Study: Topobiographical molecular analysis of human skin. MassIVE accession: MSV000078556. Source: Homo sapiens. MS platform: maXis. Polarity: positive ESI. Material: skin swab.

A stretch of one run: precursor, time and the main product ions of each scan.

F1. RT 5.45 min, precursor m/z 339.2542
104.0808:8 106.0484:12 144.9936:7 193.1200:7 230.1069:7 265.1266:15 270.1133:7 337.1027:100 337.2334:11 339.2509:47

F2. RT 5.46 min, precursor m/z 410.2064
109.0991:22 111.0117:24 135.1178:24 169.1140:24 177.0930:30 263.2079:22 266.1113:25 345.1991:22 391.0272:25 410.2017:100

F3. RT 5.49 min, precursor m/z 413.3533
119.0861:6 140.9594:6 148.0885:6 193.0287:6 197.1356:8 225.1872:6 253.1920:6 375.6518:6 411.2357:100 413.3490:36

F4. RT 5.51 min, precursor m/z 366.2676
158.0825:8 215.9661:8 237.2269:8 241.1905:8 271.1333:9 302.8484:8 341.1314:8 346.2275:11 348.2531:35 366.2648:100

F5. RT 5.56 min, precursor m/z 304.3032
91.0567:4 113.0599:4 137.0567:3 162.0686:3 177.1286:3 186.1226:3 212.2370:7 213.2374:5 228.1025:4 304.3000:100

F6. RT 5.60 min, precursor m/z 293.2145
135.1183:10 151.1115:62 152.1146:10 191.1824:9 257.1865:17 275.2017:9 276.2032:8 277.2140:9 291.1948:17 293.2102:100

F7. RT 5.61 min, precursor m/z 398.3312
97.0675:26 125.0961:21 137.0589:22 153.0504:21 167.0570:21 213.1531:22 226.0951:28 339.2499:100 361.2311:29 396.2335:37

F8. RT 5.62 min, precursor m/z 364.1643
111.0817:78 135.1177:69 191.1027:66 244.1266:66 251.2416:69 323.1566:100 325.1634:75 328.2683:69 343.2585:69 362.2368:75

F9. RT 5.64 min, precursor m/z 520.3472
98.9828:15 104.1085:49 124.9989:41 163.0115:23 184.0730:100 294.1926:18 323.1341:16 353.2350:18 502.3311:22 503.3246:30

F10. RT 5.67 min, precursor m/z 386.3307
100.1193:10 105.0688:9 127.0739:13 258.0562:10 299.2609:10 304.1889:9 327.2501:12 343.1876:11 348.6573:10 386.3258:100

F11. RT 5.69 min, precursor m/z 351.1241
133.1078:8 152.0732:10 180.0431:8 197.1190:12 203.1887:12 245.1964:10 265.1661:10 310.6764:8 349.1985:13 351.1196:100

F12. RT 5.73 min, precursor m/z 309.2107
91.0523:9 151.1527:7 193.1222:100 194.1258:23 215.1724:7 249.1517:7 255.1944:7 267.1295:7 287.1416:7 291.1946:17

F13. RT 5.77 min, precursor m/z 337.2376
203.1829:9 211.1059:10 265.1628:9 281.1669:7 291.2027:7 296.1566:9 297.2004:10 301.2246:12 335.2209:29 337.2326:100

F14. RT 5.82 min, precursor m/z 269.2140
105.0751:12 119.0884:13 123.1176:22 141.1262:21 183.1361:28 217.2000:13 223.2038:100 224.2084:28 251.1991:12 253.2159:18

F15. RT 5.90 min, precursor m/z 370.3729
105.0347:11 106.0371:6 149.1356:6 163.0752:13 301.1592:6 309.2112:6 349.1924:7 351.6748:8 368.1433:15 370.3686:100

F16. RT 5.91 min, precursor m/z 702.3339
105.0338:24 163.0756:21 164.0796:7 227.2087:2 302.0086:2 343.1536:11 355.2108:2 365.1371:100 437.0840:2 691.4280:2

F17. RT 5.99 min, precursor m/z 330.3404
97.0989:9 102.0534:9 105.0322:11 120.0645:37 149.0606:30 253.2131:14 282.3133:9 312.3257:100 313.3275:21 314.3372:12

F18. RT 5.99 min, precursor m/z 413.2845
122.0397:7 159.1133:7 176.1509:7 217.1936:13 259.1242:8 279.2434:8 329.1732:7 395.2675:26 397.2929:9 413.2818:100

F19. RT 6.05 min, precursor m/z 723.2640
149.0967:4 163.0752:5 365.1360:5 366.1453:5 381.1096:100 382.1120:30 383.1061:11 383.1759:4 384.1097:4 427.1066:8

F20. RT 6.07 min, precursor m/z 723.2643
130.0564:3 191.1468:5 283.1540:3 365.1367:6 379.1358:3 381.1093:100 382.1104:25 383.1135:18 427.1071:4 721.4567:4

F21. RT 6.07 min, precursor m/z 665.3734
144.9577:7 163.0727:14 235.0062:8 243.1678:6 365.1356:100 366.1421:22 367.1425:7 385.1229:6 493.2566:7 645.4327:8

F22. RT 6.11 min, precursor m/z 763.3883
163.0768:6 221.0573:6 365.1372:16 366.1395:10 421.2328:100 422.2357:28 423.2306:7 435.0877:8 437.0823:7 760.2245:8

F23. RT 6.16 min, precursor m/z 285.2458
109.0999:56 121.1037:47 139.1101:42 163.1486:32 169.0184:36 207.2132:36 219.2070:33 235.2061:100 249.1630:33 253.2171:65

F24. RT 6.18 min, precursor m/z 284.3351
111.1143:10 123.0808:7 139.1110:9 149.1316:10 153.1342:13 175.1496:6 239.2366:11 249.2173:9 250.2249:6 284.3311:100

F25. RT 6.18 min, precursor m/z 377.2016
93.0686:7 110.9781:8 125.0561:7 133.0849:7 148.9827:7 297.2401:100 298.2456:18 336.1572:8 337.1786:8 345.2322:8

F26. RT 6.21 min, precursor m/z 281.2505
111.1165:40 121.1037:37 123.1186:53 133.1017:42 149.0232:100 151.1129:34 163.1487:35 245.2256:62 263.2324:53 279.1954:38

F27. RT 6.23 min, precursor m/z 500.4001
107.0847:5 236.1499:20 243.1337:5 275.1512:6 298.1685:6 301.1386:7 314.2506:5 482.3765:9 497.3553:8 500.3937:100

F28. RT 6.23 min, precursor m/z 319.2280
107.0866:8 141.0964:8 201.1905:8 264.2419:12 275.1423:9 279.1936:8 286.1226:9 301.2099:8 317.2077:39 319.2236:100

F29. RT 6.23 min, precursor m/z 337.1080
140.9878:11 221.1106:17 231.2029:7 291.1250:8 293.1223:9 296.1304:8 305.2478:7 316.1483:9 335.2594:9 337.1034:100

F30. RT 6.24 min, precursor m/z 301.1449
165.1160:7 177.0901:5 179.1399:5 220.2265:5 245.2236:10 246.0782:5 257.1434:5 275.1541:5 285.2397:9 301.1406:100

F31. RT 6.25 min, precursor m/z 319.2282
126.1344:35 180.1124:33 191.0203:36 245.0999:36 257.1360:42 275.1596:49 279.1901:82 281.2702:39 283.2296:32 317.2067:100

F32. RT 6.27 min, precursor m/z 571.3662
149.0226:100 205.0880:41 279.1591:33 293.2081:51 294.2148:12 301.1427:81 302.1445:25 303.1464:11 553.3890:11 569.3152:13

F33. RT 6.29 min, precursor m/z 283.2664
95.0508:62 109.1024:67 125.0939:95 135.0762:67 150.0329:62 151.0294:77 155.1484:62 221.9916:69 245.2237:77 265.2522:100

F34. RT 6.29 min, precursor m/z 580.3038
135.1178:9 206.0925:8 230.1822:9 295.1585:9 295.2248:10 301.1403:100 302.1454:30 303.1429:11 418.2137:9 577.3433:10

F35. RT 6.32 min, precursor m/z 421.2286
223.0088:4 227.2037:9 301.1662:4 319.2757:4 328.2109:4 340.8853:4 341.2670:100 342.2700:20 343.2728:4 421.2231:15

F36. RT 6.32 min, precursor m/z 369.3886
106.0514:4 191.1056:4 205.1204:4 214.1151:4 229.1127:4 247.2024:4 324.3259:20 325.3263:4 328.2001:4 369.3835:100

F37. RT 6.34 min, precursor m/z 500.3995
93.0705:44 167.1136:44 186.1144:50 202.1725:46 236.1503:92 340.2265:81 346.7298:46 433.2102:48 482.3859:100 497.3574:73

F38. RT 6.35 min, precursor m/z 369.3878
124.0709:3 160.0853:4 199.1114:4 227.1235:3 229.0163:3 280.1045:3 324.3266:14 367.1434:5 367.2452:3 369.3832:100

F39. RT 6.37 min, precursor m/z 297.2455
135.1158:27 169.1582:25 183.1381:100 184.1415:26 233.2235:14 251.2367:56 257.2456:23 261.2211:34 279.2320:19 280.2336:13

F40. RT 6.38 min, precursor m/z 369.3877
95.0547:5 105.0770:5 125.1428:5 146.8235:7 195.1754:5 227.1236:5 324.3262:23 325.3285:6 348.2494:5 369.3827:100

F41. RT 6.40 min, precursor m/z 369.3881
97.0989:6 106.0535:6 120.0841:6 223.1484:7 239.2330:8 249.1568:6 279.2368:6 324.3270:36 325.3239:8 369.3834:100

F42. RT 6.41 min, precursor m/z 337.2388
131.0024:5 151.0980:4 183.0650:5 193.0869:8 195.0936:5 219.1423:4 225.1248:5 243.0129:4 334.7211:7 337.2343:100

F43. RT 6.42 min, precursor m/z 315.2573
121.1008:24 123.1163:24 135.1169:28 149.1336:14 205.1952:81 206.1995:19 223.2056:100 224.2077:18 241.2153:13 297.2455:45

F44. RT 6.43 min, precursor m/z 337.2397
103.0591:60 109.0970:47 151.0692:49 193.0858:100 196.2018:49 217.1924:51 229.1127:47 301.1524:54 316.1390:56 316.1856:51

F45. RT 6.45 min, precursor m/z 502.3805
165.0869:20 177.1127:14 291.2340:20 359.2057:41 360.2146:25 407.3351:100 408.3413:38 424.3635:43 425.3668:16 485.3459:80

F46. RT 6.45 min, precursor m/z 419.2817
105.0328:12 121.0446:7 123.0389:7 163.0738:17 171.1159:11 182.0925:8 285.1818:12 358.2374:7 383.3245:9 419.2762:100

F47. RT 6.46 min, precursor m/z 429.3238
79.0361:6 176.9725:6 221.1096:6 253.1424:6 267.2714:6 297.1838:8 324.3205:11 350.1552:6 369.3040:6 429.3197:100

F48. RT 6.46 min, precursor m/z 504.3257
239.1468:12 280.1136:11 359.2083:10 407.3367:100 408.3405:14 409.3433:10 424.3646:36 485.3459:19 486.3433:10 502.3747:8

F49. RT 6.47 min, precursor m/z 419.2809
105.0750:52 108.0880:52 119.0471:52 123.1183:52 163.0754:100 271.1499:52 276.1523:52 371.2119:52 417.1944:100 417.3561:52

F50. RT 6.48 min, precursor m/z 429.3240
109.1038:8 179.1820:13 215.2000:12 268.1724:8 297.1822:10 303.1810:10 324.3223:16 372.1996:9 427.3951:10 429.3190:100

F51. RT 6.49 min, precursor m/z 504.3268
177.1144:14 196.0207:20 221.1392:15 280.1022:14 285.1742:14 298.1207:14 407.3351:100 408.3362:15 424.3593:33 485.3469:15

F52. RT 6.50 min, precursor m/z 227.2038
109.1009:20 111.0799:16 111.1174:24 121.1006:25 125.0965:23 135.1164:37 149.1305:17 153.1277:30 191.1788:100 209.1901:36

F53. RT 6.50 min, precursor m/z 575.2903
142.9385:11 239.0871:4 271.1627:10 325.2341:6 455.3358:7 471.3267:3 494.3066:4 495.3203:3 496.4196:8 575.2836:100

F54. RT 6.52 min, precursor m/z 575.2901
142.9382:3 163.0764:3 239.0863:5 271.1644:19 283.1591:3 325.2336:9 455.3351:5 494.3062:3 496.4173:4 575.2838:100

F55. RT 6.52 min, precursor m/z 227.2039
111.0793:20 121.1014:38 123.1157:19 125.0949:22 135.1165:49 139.1116:38 149.1327:29 153.1270:28 191.1790:100 209.1892:46

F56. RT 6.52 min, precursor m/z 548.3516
177.1100:12 196.0197:10 280.1130:28 298.1223:10 299.1282:11 451.3633:100 452.3615:20 468.3888:90 545.3428:14 546.3505:14

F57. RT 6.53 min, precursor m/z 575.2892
105.0322:5 221.0689:5 280.1117:5 325.2327:9 494.3022:7 495.3123:5 495.3893:7 496.4116:6 572.3641:5 575.2840:100

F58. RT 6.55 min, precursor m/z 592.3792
221.1376:10 495.3840:71 496.4022:24 512.4130:100 512.4889:14 513.4164:44 514.4235:23 517.3735:40 573.3896:13 589.3879:12

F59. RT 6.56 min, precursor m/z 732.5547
221.1391:12 257.2457:12 287.1524:7 302.2711:9 663.3382:17 715.5177:14 716.5269:9 729.5336:11 730.5650:8 732.5483:100

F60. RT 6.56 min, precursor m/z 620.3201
142.9383:16 155.0708:16 239.0892:14 287.1449:20 319.2243:16 321.2442:14 471.3281:18 499.3597:91 539.4222:22 620.3142:100
